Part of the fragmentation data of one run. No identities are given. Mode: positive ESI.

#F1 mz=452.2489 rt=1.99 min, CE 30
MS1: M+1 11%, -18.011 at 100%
50.9829 676
60.0340 667
88.1122 999
390.7467 869

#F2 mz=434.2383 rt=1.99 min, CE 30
88.1119 552
99.0446 373
119.0856 879
123.1169 534
214.0483 311
220.1700 999

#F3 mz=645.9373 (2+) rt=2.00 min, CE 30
140.1435 101
166.1593 63
184.0734 319
184.1695 144
190.4394 38
202.1082 56
210.5590 34
256.1354 37
284.1847 61
285.1823 56
325.7255 65
334.7306 81
341.2428 164
375.7693 106
385.2644 35
423.3223 73
454.3056 57
476.3201 186
476.8202 102
485.2852 53
495.3466 111
495.8468 52
517.3539 55
576.8614 44
595.8917 70
596.3934 47
624.4294 42
625.4220 44
645.9377 999
768.4664 47
868.5532 175
869.5641 57
1107.7111 48

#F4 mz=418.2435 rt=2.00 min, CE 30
61.9456 716
70.9536 702
81.0698 688
88.1117 999
99.0436 708
205.0089 814

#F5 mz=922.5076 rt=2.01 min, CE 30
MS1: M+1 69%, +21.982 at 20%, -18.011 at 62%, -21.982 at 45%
184.0732 999

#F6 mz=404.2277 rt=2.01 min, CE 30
81.0262 320
88.1122 999
97.0645 490
99.0445 360
126.9129 320
169.0865 480
198.1111 305

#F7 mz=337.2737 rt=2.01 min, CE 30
111.0802 491
183.1373 521
249.1873 831
305.8525 517
319.2628 999
337.2760 631

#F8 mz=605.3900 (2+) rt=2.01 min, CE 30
154.5421 237
184.0734 999
202.1074 463
216.1230 630
288.0401 241
435.8933 259
454.7950 307
498.3323 540
504.2296 238
534.4402 230
567.3551 277
641.8782 239
721.2448 266
912.5863 277
1026.6222 343

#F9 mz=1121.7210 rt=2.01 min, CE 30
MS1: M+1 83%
123.1167 89
140.1439 134
166.1593 299
203.0869 35
216.1230 314
285.1803 48
298.2009 401
341.2448 137
367.2612 64
423.3219 99
499.3012 50
581.3768 202
624.4245 57
706.5013 238
748.3235 42
782.4663 45
864.5640 81
907.6036 82
989.6840 164
1121.7222 999

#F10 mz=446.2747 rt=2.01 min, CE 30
88.1121 999
113.0599 368
198.0204 288
256.8476 283
408.1640 361

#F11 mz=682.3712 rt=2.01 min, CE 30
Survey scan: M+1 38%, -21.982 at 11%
184.0732 999

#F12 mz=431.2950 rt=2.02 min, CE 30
53.9590 310
59.0603 649
85.0644 306
92.0061 335
94.9852 328
119.0855 633
123.0414 497
123.1168 999
202.1077 853
285.1844 384
312.7174 629

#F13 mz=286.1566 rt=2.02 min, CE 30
174.0323 464
230.0939 574
250.2541 156
268.2633 999

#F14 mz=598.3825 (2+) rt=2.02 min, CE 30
130.0277 86
179.0905 74
202.1078 139
244.2045 71
246.1335 371
328.2120 113
375.7670 104
378.9892 84
447.7842 96
476.3189 290
598.3835 999
670.8271 79
868.5582 168
967.2502 74
1012.6031 151
1049.5062 78

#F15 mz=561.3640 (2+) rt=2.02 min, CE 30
123.1166 270
137.0957 47
140.1433 182
166.1589 109
171.1252 88
202.1070 322
203.1131 46
212.1657 70
216.1228 453
284.1857 74
284.6846 83
285.1837 62
298.2006 229
312.7144 480
313.2161 147
325.7238 158
341.2420 241
353.7529 181
354.2533 78
423.3213 64
432.7872 54
454.3075 189
454.8058 63
485.2866 165
495.3397 192
495.8446 88
496.3460 48
499.3026 94
541.3496 167
561.3651 999
699.4075 87
706.4936 66
824.5250 278
825.5272 132
982.5933 74
1067.5149 48

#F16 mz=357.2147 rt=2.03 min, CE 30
67.0223 865
88.1122 999
149.0872 856

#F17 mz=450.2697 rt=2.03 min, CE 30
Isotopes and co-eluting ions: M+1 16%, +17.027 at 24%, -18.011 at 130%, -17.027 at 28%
53.0389 369
87.0880 315
88.1118 999
97.0650 404
273.9964 342
438.1142 378

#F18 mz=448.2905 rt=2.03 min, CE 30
85.0284 492
88.1119 999
97.0648 366
101.0377 275
113.0594 302
118.8733 263
123.0802 265
445.9636 257

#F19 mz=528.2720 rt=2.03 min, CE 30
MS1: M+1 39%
68.9036 425
88.1118 531
89.0594 505
103.0389 848
104.1065 525
118.1228 392
133.0856 810
265.9274 454
295.2549 398
334.1084 417
383.3358 416
387.2549 999
422.0106 447
469.2304 895

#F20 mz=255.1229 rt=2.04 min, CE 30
68.0416 585
97.0648 949
111.0437 757
139.1123 732
162.8727 739
195.1379 842
255.1192 999

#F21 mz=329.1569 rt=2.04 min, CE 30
72.9548 392
123.0810 468
131.1597 388
137.0560 453
174.0317 677
230.0950 588
231.0978 492
329.1594 999

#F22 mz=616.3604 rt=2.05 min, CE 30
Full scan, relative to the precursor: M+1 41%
184.0732 999

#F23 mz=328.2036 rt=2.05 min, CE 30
110.5756 110
174.0322 363
230.0941 999

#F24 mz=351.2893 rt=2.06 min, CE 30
51.9427 839
101.0598 778
123.0798 960
171.1190 751
351.2915 999

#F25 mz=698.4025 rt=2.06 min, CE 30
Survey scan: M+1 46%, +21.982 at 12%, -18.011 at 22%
184.0731 999

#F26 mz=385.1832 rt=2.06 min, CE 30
97.0646 942
107.1443 644
109.0649 999
123.0422 981

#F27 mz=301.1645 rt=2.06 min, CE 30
87.9175 999

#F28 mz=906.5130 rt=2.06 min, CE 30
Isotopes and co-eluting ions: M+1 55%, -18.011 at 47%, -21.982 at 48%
184.0732 999

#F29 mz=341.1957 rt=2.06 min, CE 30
97.0644 999
123.0409 802
209.0774 937

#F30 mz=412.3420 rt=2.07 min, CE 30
63.2255 732
88.1119 999
98.2723 604

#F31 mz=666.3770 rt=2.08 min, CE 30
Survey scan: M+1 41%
86.0964 40
184.0732 999

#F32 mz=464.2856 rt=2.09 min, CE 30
95.0854 556
97.0651 794
123.0804 935
323.2602 999

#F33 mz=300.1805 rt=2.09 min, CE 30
53.3747 558
89.2637 610
91.1076 625
97.7662 546
109.1015 678
165.1637 999

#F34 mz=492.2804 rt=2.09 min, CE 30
97.0649 279
99.0440 322
115.8382 292
363.1714 999
419.2338 376

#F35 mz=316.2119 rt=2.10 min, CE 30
95.1117 265
102.0913 926
111.0441 468
134.1174 447
139.1146 260
178.0540 268
179.1262 240
216.1241 260
281.1402 274
316.2134 999

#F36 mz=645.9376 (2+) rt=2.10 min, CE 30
140.1436 103
184.0732 574
184.1689 138
202.1075 84
209.7146 60
285.1829 75
341.2449 115
362.7487 60
375.7678 71
426.2622 72
476.3143 159
476.8201 119
485.2894 107
517.8669 73
595.8978 133
645.9378 999
661.4628 70
708.7883 65
868.5544 97

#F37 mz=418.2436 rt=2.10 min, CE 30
51.0482 688
88.1121 999
113.0590 787
189.8935 719
245.2595 859
283.9845 712
313.7160 774
362.3718 617
387.2257 758

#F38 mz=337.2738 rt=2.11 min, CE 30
60.0808 959
109.1019 938
111.0798 799
123.0807 999
328.7496 756
337.2761 878

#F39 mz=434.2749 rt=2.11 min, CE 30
74.0166 548
74.0963 776
88.1122 744
97.0645 999
123.0814 785
208.1763 677

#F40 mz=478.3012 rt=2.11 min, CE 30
85.3233 784
88.1128 999
98.5040 660
99.3950 626
257.1395 657
377.2222 679

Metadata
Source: Caenorhabditis elegans
Mass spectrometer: Thermo Orbitrap ID-X Tribrid
Study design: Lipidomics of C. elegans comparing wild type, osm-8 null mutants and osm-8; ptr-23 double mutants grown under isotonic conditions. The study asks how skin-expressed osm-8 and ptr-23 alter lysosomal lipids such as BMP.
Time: day 1 adult
Medium: NGM plates with OP50, 51 mM NaCl
Material: whole worms (day 1 adults)
Genotype: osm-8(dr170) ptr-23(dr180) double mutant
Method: positive mode lipidomics, C18
Dataset: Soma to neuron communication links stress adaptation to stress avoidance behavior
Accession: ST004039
